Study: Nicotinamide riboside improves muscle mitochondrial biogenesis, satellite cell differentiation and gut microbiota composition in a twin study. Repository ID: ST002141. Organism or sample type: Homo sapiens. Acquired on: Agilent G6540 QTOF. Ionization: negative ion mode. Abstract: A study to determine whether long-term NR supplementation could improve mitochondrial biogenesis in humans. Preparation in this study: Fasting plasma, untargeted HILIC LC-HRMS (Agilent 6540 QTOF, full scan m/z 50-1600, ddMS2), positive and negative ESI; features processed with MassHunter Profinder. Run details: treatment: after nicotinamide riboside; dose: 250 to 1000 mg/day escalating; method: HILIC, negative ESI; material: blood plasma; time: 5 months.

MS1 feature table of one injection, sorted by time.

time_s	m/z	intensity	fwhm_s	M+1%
714	594.996	1.2e3	11	-
714	620.999	1.1e3	15	-
714	761.003	1.1e3	40	-
714	791.003	1.0e3	24	-
714	328.991	9.1e2	9	-
714	756.999	8.6e2	8	-
714	412.992	1.3e3	11	-
714	556.998	1.3e3	36	-
714	428.992	1.1e3	9	-
714	354.990	1.1e3	4	-
714	701.002	9.3e2	6	-
714	871.007	9.1e2	22	-
715	745.002	1.2e3	53	-
715	526.994	1.1e3	15	-
715	652.998	1.1e3	18	-
715	719.004	1.1e3	28	-
715	873.004	9.5e2	51	-
715	841.003	8.8e2	10	-
715	921.008	8.7e2	21	-
715	801.005	8.4e2	10	-
716	452.997	1.1e3	7	-
716	689.002	1.1e3	38	-
716	754.995	8.6e2	6	-
716	416.999	1.2e3	13	-
716	827.005	1.1e3	35	-
716	396.996	1.1e3	7	-
716	256.987	1.1e3	17	-
716	398.994	1.1e3	17	-
716	602.999	1.0e3	11	-
716	280.987	1.0e3	12	-
716	925.013	8.9e2	24	-
716	282.995	8.7e2	7	-
717	230.989	1.3e3	23	-
717	446.995	1.2e3	7	-
717	284.996	1.1e3	11	-
717	240.992	1.1e3	30	-
717	242.989	1.1e3	26	-
717	500.992	1.0e3	6	-
717	1019.012	8.6e2	15	-
717	291.004	8.2e2	6	-
717	298.997	9.9e2	5	-
717	535.003	9.7e2	5	-
717	903.007	8.7e2	44	-
717	879.011	8.7e2	35	-
718	368.987	1.3e3	7	-
718	364.995	1.2e3	37	-
718	807.005	1.1e3	54	-
718	863.008	9.3e2	5	-
718	236.984	8.7e2	7	-
718	795.010	8.5e2	4	-
719	488.993	1.2e3	19	-
719	605.006	1.2e3	9	-
719	571.001	1.1e3	15	-
719	742.996	1.0e3	13	-
719	707.006	1.0e3	18	-
719	672.998	1.0e3	12	-
719	113.989	9.9e2	29	-
719	246.983	8.8e2	7	-
719	715.003	1.2e3	27	-
719	394.987	1.2e3	4	-
719	646.998	1.1e3	20	-
719	751.005	1.1e3	23	-
719	677.003	1.0e3	33	-
719	224.996	8.1e2	8	-
720	867.008	8.9e2	18	-
720	839.004	8.8e2	15	-
720	426.991	1.3e3	10	-
720	316.992	1.2e3	24	-
720	519.000	1.0e3	4	-
721	829.005	1.1e3	96	-
721	800.999	9.7e2	10	-
721	310.993	9.0e2	3	-
721	959.002	8.3e2	13	-
722	508.996	1.1e3	20	-
722	644.995	9.7e2	5	-
722	770.999	9.3e2	19	-
722	843.006	9.3e2	63	-
722	412.992	9.9e2	7	-
722	835.004	9.4e2	23	-
722	669.007	9.3e2	6	-
722	811.005	9.3e2	26	-
723	660.998	1.1e3	10	-
723	386.997	1.0e3	7	-
723	692.999	9.2e2	4	-
724	769.005	1.2e3	28	-
724	701.000	1.0e3	6	-
724	614.992	1.0e3	6	-
724	819.000	9.0e2	18	-
724	236.979	8.9e2	8	-
724	777.007	8.7e2	21	-
724	937.011	8.3e2	29	-
724	647.000	1.2e3	13	42
724	562.999	1.2e3	19	-
724	286.985	1.0e3	9	-
724	638.990	9.9e2	7	-
724	871.012	9.5e2	10	-
724	855.013	9.0e2	6	-
725	434.996	1.3e3	9	-
725	723.001	1.2e3	58	-
725	354.992	1.1e3	10	-
